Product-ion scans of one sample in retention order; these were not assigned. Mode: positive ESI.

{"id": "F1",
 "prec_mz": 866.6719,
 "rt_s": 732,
 "masses": [802.5400, 803.5461, 863.6330, 864.6467, 866.6705],
 "heights": [2, 1, 3, 2, 100]}

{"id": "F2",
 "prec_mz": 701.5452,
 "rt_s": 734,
 "masses": [181.0852, 237.1467, 419.2824, 439.3769, 463.3573, 464.3545, 467.4037, 501.3560, 543.4348, 641.5047, 698.4486, 699.4642, 699.9676, 701.5422],
 "heights": [7, 5, 3, 3, 36, 10, 4, 3, 4, 3, 4, 5, 3, 100]}

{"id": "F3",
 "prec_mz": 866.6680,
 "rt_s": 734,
 "masses": [802.5439, 863.6350, 864.6459, 866.6723],
 "heights": [4, 6, 4, 100]}

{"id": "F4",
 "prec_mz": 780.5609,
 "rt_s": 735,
 "masses": [86.0988, 124.9993, 184.0736, 185.0761, 186.0775, 317.2042, 499.3426, 500.3418, 621.4875, 622.4905, 780.5721],
 "heights": [2, 2, 100, 6, 1, 1, 3, 2, 2, 1, 17]}

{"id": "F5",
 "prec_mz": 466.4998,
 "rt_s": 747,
 "masses": [242.2476, 464.4619, 466.4992],
 "heights": [11, 3, 100]}

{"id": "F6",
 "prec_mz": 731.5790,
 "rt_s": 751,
 "masses": [164.0067, 211.1283, 319.2231, 321.2440, 427.3383, 449.3263, 521.4474, 531.4022, 532.4048, 543.4369, 544.4316, 595.4662, 729.5683, 731.5825],
 "heights": [5, 5, 7, 3, 4, 11, 4, 3, 3, 4, 2, 6, 25, 100]}

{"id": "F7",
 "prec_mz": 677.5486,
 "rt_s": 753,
 "masses": [463.3539, 464.3562, 606.4819, 677.5483],
 "heights": [53, 16, 4, 100]}

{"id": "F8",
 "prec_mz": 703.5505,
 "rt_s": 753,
 "masses": [123.1167, 209.1155, 210.1177, 211.1248, 409.3337, 410.3360, 425.3281, 427.3419, 447.3082, 448.3091, 449.3241, 465.3672, 475.3428, 476.3450, 495.4430, 496.4467, 503.3746, 504.3877, 505.3858, 517.4210, 701.5544, 703.5490],
 "heights": [3, 18, 2, 2, 3, 2, 3, 3, 11, 4, 3, 3, 5, 2, 9, 3, 5, 2, 2, 3, 2, 100]}

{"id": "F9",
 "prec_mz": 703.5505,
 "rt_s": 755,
 "masses": [123.1168, 153.1188, 209.1142, 210.1154, 211.1342, 409.3317, 425.3292, 427.3483, 447.3117, 448.3130, 449.3225, 450.3321, 465.3924, 475.3402, 477.3539, 495.4415, 496.4420, 503.3727, 504.3783, 505.3872, 517.4261, 703.5490],
 "heights": [2, 2, 21, 2, 2, 3, 3, 2, 14, 2, 6, 2, 3, 5, 3, 10, 3, 6, 2, 4, 3, 100]}

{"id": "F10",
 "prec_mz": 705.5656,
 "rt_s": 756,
 "masses": [183.1731, 209.1180, 210.1182, 211.1310, 257.2101, 313.2741, 425.3265, 427.3381, 447.3074, 448.3162, 449.3224, 450.3387, 475.3434, 477.3543, 483.4151, 495.4401, 496.4502, 503.3680, 505.3857, 517.4216, 703.5502, 705.5648],
 "heights": [3, 10, 3, 5, 2, 2, 2, 3, 10, 3, 10, 2, 2, 3, 2, 6, 3, 2, 3, 9, 63, 100]}

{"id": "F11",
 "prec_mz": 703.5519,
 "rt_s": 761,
 "masses": [265.1741, 503.3732, 531.3981, 703.5508],
 "heights": [10, 14, 6, 100]}

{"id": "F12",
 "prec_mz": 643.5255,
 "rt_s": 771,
 "masses": [339.2967, 445.3464, 622.6110, 640.4080, 643.5283],
 "heights": [9, 6, 7, 5, 100]}

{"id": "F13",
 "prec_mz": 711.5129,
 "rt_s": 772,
 "masses": [573.4901, 574.4961, 599.5015, 643.5270, 644.5341, 645.5360, 708.5658],
 "heights": [32, 7, 6, 100, 62, 13, 5]}

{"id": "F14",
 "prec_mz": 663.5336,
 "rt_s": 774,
 "masses": [311.2946, 463.3586, 464.3599, 465.3691, 660.5887, 661.5178, 661.5869, 663.5331],
 "heights": [2, 36, 12, 3, 4, 3, 2, 100]}

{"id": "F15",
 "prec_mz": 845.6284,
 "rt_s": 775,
 "masses": [247.1292, 248.1423, 543.4085, 565.3806, 566.3909, 678.6002, 843.5390, 843.6116, 844.0542, 845.6254],
 "heights": [6, 2, 3, 14, 3, 4, 6, 14, 3, 100]}

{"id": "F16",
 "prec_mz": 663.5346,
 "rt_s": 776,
 "masses": [283.2469, 463.3561, 464.3561, 661.5276, 663.5323],
 "heights": [3, 35, 10, 7, 100]}

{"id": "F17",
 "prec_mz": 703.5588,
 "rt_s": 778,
 "masses": [181.0819, 397.2984, 419.2770, 463.3552, 464.3626, 465.3581, 481.3892, 503.3575, 523.4739, 545.4641, 561.4896, 701.4657, 701.5482, 703.5583],
 "heights": [10, 3, 7, 31, 12, 3, 3, 3, 6, 3, 4, 4, 14, 100]}

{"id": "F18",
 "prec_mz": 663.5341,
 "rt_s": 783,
 "masses": [463.3560, 464.3601, 465.3665, 466.3795, 661.5310, 663.5327],
 "heights": [39, 14, 3, 1, 1, 100]}

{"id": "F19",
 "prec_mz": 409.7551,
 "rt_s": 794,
 "masses": [86.0964, 125.0002, 163.0163, 180.9583, 181.0242, 184.0730, 198.9681, 216.9780, 224.1058, 317.1807, 318.1853, 319.1920, 320.1978, 335.1883, 336.1944, 337.2054, 338.2043, 339.2046, 353.1978, 355.2158, 356.2206],
 "heights": [7, 19, 24, 8, 9, 18, 7, 6, 6, 53, 7, 23, 6, 88, 22, 100, 24, 5, 4, 9, 7]}

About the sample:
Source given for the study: food metagenome
Acquired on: maXis
Sample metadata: method: C18 reverse phase UHPLC, ESI positive, Bruker maXis impact HD; setting: solid material, frozen; material: Beans_dry_cooked_NS_as_to_type_and_as_to_fat_added_in_cooking; extract: ethanol-water (19:1); food category: food_source_plant
Study: GFOP - Food - Beverage - Data set 1
Tags: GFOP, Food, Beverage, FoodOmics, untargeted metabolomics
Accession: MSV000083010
